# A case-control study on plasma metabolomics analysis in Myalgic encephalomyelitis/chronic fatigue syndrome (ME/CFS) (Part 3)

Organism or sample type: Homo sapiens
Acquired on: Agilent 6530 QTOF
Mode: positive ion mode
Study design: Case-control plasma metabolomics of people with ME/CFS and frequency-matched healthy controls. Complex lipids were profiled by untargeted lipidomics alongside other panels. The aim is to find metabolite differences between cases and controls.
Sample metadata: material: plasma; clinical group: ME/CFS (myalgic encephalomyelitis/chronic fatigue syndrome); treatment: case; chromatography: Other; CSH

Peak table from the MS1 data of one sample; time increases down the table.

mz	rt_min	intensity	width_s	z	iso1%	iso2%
520.885	2.26	2.9e3	5	-	-	-
707.196	2.27	4.2e3	4	1	36	94
218.122	2.27	3.3e3	4	-	-	-
1026.184	2.27	2.5e3	3	-	-	-
990.211	2.27	2.4e3	2	-	-	-
196.136	2.27	2.3e3	6	-	-	-
240.226	2.30	3.8e3	13	-	-	-
614.480	2.31	2.7e3	2	-	-	-
302.144	2.31	2.5e3	10	-	-	-
239.149	2.32	3.5e3	2	-	-	-
482.323	2.32	3.2e3	4	-	-	-
276.199	2.32	2.8e3	10	-	-	-
205.187	2.32	2.7e3	12	-	-	-
323.192	2.32	3.9e3	5	-	-	-
570.456	2.32	3.3e3	3	-	-	-
120.092	2.32	2.6e3	9	-	-	-
242.122	2.33	4.3e3	14	-	-	-
376.307	2.33	3.3e3	2	-	-	-
136.067	2.33	2.9e3	5	-	-	-
440.215	2.33	2.9e3	18	-	-	-
146.154	2.33	2.9e3	5	-	-	-
217.108	2.33	2.8e3	12	-	-	-
246.239	2.34	3.0e3	5	-	-	-
402.345	2.34	2.3e3	5	-	-	-
387.276	2.35	7.2e3	3	-	-	-
386.271	2.35	5.6e3	3	-	-	-
151.093	2.35	3.2e3	4	-	-	-
162.113	2.35	3.2e3	4	-	-	-
438.377	2.36	5.8e3	3	1	34	-
152.049	2.36	3.0e3	3	-	-	-
228.206	2.36	4.8e3	28	-	-	-
348.298	2.36	2.4e3	4	-	-	-
394.349	2.37	5.9e3	4	-	-	-
242.120	2.37	5.5e3	7	-	-	-
360.360	2.37	5.0e3	4	-	-	-
214.094	2.37	2.7e3	4	-	-	-
650.437	2.38	4.9e3	5	-	-	-
367.265	2.38	3.8e3	16	-	-	-
276.196	2.38	3.6e3	13	-	-	-
350.309	2.39	9.7e3	3	-	-	-
222.114	2.39	3.1e3	9	-	-	-
352.104	2.41	2.8e3	3	-	-	-
146.149	2.41	2.4e3	3	-	-	-
350.303	2.41	9.6e3	10	-	-	-
162.117	2.41	3.4e3	12	-	-	-
424.264	2.42	4.6e3	4	-	-	-
246.242	2.43	3.1e3	12	-	-	-
576.378	2.43	2.7e3	3	-	-	-
358.365	2.44	4.6e3	3	-	-	-
136.071	2.45	2.9e3	6	-	-	-
140.079	2.45	2.7e3	6	-	-	-
219.207	2.45	2.3e3	4	-	-	-
351.308	2.46	3.4e3	4	-	-	-
267.254	2.46	2.7e3	18	-	-	-
231.136	2.46	2.3e3	5	-	-	-
165.113	2.46	5.2e3	26	-	-	-
428.373	2.47	5.5e3	4	1	43	-
272.265	2.47	3.6e3	6	-	-	-
228.104	2.47	3.5e3	4	-	-	-
390.283	2.47	2.4e3	15	-	-	-
426.206	2.47	2.4e3	9	-	-	-
133.142	2.48	3.4e3	20	-	-	-
348.307	2.48	3.0e3	6	-	-	-
255.229	2.49	5.5e3	3	-	-	-
391.284	2.49	3.4e3	16	-	-	-
214.088	2.49	2.9e3	3	-	-	-
330.335	2.49	2.5e3	11	-	-	-
299.260	2.49	2.3e3	3	-	-	-
146.980	2.50	2.7e3	18	-	-	-
783.496	2.51	2.6e3	21	1	66	-
125.097	2.51	7.2e3	4	-	-	-
205.189	2.51	2.7e3	12	-	-	-
135.082	2.52	6.8e3	34	-	-	-
283.263	2.52	4.9e3	12	-	-	-
240.226	2.52	3.4e3	8	-	-	-
548.926	2.52	2.7e3	10	-	-	-
430.383	2.52	2.3e3	9	-	-	-
140.074	2.53	2.4e3	6	-	-	-
242.121	2.54	4.1e3	35	-	-	-
157.117	2.54	2.4e3	7	-	-	-
301.287	2.54	2.4e3	12	-	-	-
153.136	2.56	2.3e3	5	-	-	-
380.282	2.57	4.8e3	3	-	-	-
351.300	2.57	3.3e3	7	-	-	-
239.150	2.57	3.0e3	15	-	-	-
348.301	2.57	3.0e3	4	-	-	-
347.250	2.58	3.1e3	4	-	-	-
374.357	2.58	3.0e3	5	-	-	-
302.143	2.58	3.0e3	7	-	-	-
218.123	2.59	3.1e3	4	-	-	-
524.377	2.59	2.4e3	5	-	-	-
453.228	2.60	4.9e3	32	-	-	-
237.175	2.60	2.5e3	6	-	-	-
125.988	2.61	2.5e3	11	-	-	-
161.075	2.61	2.4e3	8	-	-	-
350.303	2.61	1.0e4	18	-	-	-
312.361	2.61	4.3e3	5	-	-	-
162.117	2.61	3.1e3	12	-	-	-
924.015	2.61	3.1e3	27	-	-	-
369.373	2.61	2.3e3	3	-	-	-
338.093	2.62	4.2e3	29	-	-	-
283.267	2.62	3.6e3	4	-	-	-
166.099	2.64	6.7e3	42	-	-	-
214.090	2.64	3.9e3	15	-	-	-
674.462	2.64	2.9e3	5	-	-	-
440.218	2.64	2.3e3	7	-	-	-
154.120	2.64	2.3e3	5	-	-	-
200.075	2.65	4.7e3	40	-	-	-
510.396	2.65	2.6e3	4	-	-	-
331.283	2.66	9.6e3	5	-	-	-
377.213	2.66	3.7e3	2	-	-	-
205.190	2.66	3.3e3	9	-	-	-
283.262	2.67	4.3e3	15	-	-	-
231.135	2.67	2.4e3	2	-	-	-
426.198	2.68	3.4e3	11	-	-	-
748.041	2.68	3.0e3	14	-	-	-
348.308	2.69	4.6e3	8	1	35	-
138.125	2.69	4.4e3	36	-	-	-
239.147	2.69	2.9e3	5	-	-	-
434.170	2.69	2.5e3	3	-	-	-
332.293	2.69	2.4e3	3	-	-	-
714.467	2.70	4.4e3	2	1	61	-
255.231	2.70	4.3e3	7	-	-	-
545.930	2.71	2.4e3	22	-	-	-
430.386	2.71	9.8e3	4	1	33	-
228.108	2.72	4.4e3	7	-	-	-
357.299	2.73	3.7e3	3	-	-	-
276.196	2.73	3.1e3	10	-	-	-
272.265	2.73	2.8e3	8	-	-	-
280.162	2.74	6.6e3	68	-	-	-
415.321	2.75	2.5e3	4	-	-	-
217.108	2.75	2.4e3	10	-	-	-
269.241	2.76	2.3e3	4	-	-	-
414.320	2.77	9.7e3	5	1	24	-
146.154	2.77	4.2e3	4	-	-	-
214.092	2.77	2.8e3	9	-	-	-
435.336	2.77	2.7e3	3	-	-	-
167.100	2.77	2.6e3	7	-	-	-
496.415	2.77	2.4e3	3	-	-	-
400.376	2.78	5.2e3	3	-	-	-
237.177	2.79	2.6e3	5	-	-	-
519.364	2.79	2.5e3	4	-	-	-
219.205	2.79	2.5e3	16	-	-	-
520.366	2.80	6.9e3	3	1	41	-
426.202	2.80	3.1e3	11	-	-	-
152.052	2.80	3.0e3	4	-	-	-
308.205	2.80	2.3e3	7	-	-	-
231.136	2.80	2.3e3	4	-	-	-
352.249	2.81	3.2e3	7	-	-	-
246.244	2.81	2.5e3	5	-	-	-
218.122	2.81	2.3e3	3	-	-	-
298.273	2.82	8.3e3	3	-	-	-
280.163	2.82	7.6e3	6	-	-	-
299.273	2.82	3.9e3	3	-	-	-
239.151	2.82	3.7e3	20	-	-	-
205.185	2.82	3.0e3	3	-	-	-
197.174	2.82	3.0e3	19	-	-	-
339.285	2.82	2.9e3	4	-	-	-
544.921	2.82	2.9e3	14	-	-	-
360.313	2.82	2.4e3	5	-	-	-
694.458	2.83	2.4e3	4	-	-	-
359.315	2.84	7.8e3	17	1	27	-
444.402	2.84	4.0e3	2	-	-	-
478.384	2.84	3.8e3	8	-	-	-
255.234	2.85	5.8e3	16	-	-	-
258.098	2.85	5.0e3	24	-	-	-
214.192	2.85	3.9e3	8	-	-	-
381.294	2.85	2.9e3	7	-	-	-
151.096	2.86	3.8e3	28	-	-	-
125.098	2.87	8.2e3	8	-	-	-
371.100	2.87	4.8e3	3	-	-	-
487.445	2.88	9.3e3	3	-	-	-
554.173	2.88	7.8e3	2	1	47	-
566.945	2.88	4.7e3	35	-	-	-
208.168	2.88	4.6e3	2	-	-	-
244.190	2.88	4.6e3	2	-	-	-
165.108	2.88	3.3e3	5	-	-	-
459.413	2.88	2.7e3	3	-	-	-
367.267	2.90	5.9e3	9	-	-	-
206.093	2.90	3.3e3	6	-	-	-
348.305	2.90	2.8e3	4	-	-	-
253.239	2.91	8.4e3	29	-	-	-
453.224	2.91	5.3e3	9	-	-	-
162.118	2.91	3.0e3	6	-	-	-
242.226	2.91	2.4e3	9	-	-	-
139.121	2.92	5.5e3	33	-	-	-
387.282	2.92	4.9e3	2	-	-	-
197.177	2.92	3.5e3	12	-	-	-
548.925	2.93	4.1e3	17	-	-	-
178.122	2.93	3.9e3	6	-	-	-
338.090	2.93	3.5e3	5	-	-	-
368.274	2.93	2.6e3	4	-	-	-
146.155	2.94	3.7e3	4	-	-	-
161.075	2.94	2.5e3	4	-	-	-
536.916	2.94	2.5e3	4	-	-	-
136.068	2.95	3.0e3	7	-	-	-
301.293	2.95	2.3e3	4	-	-	-
381.298	2.95	5.9e3	3	-	-	-
569.379	2.96	6.8e3	2	-	-	-
228.106	2.96	4.4e3	34	-	-	-
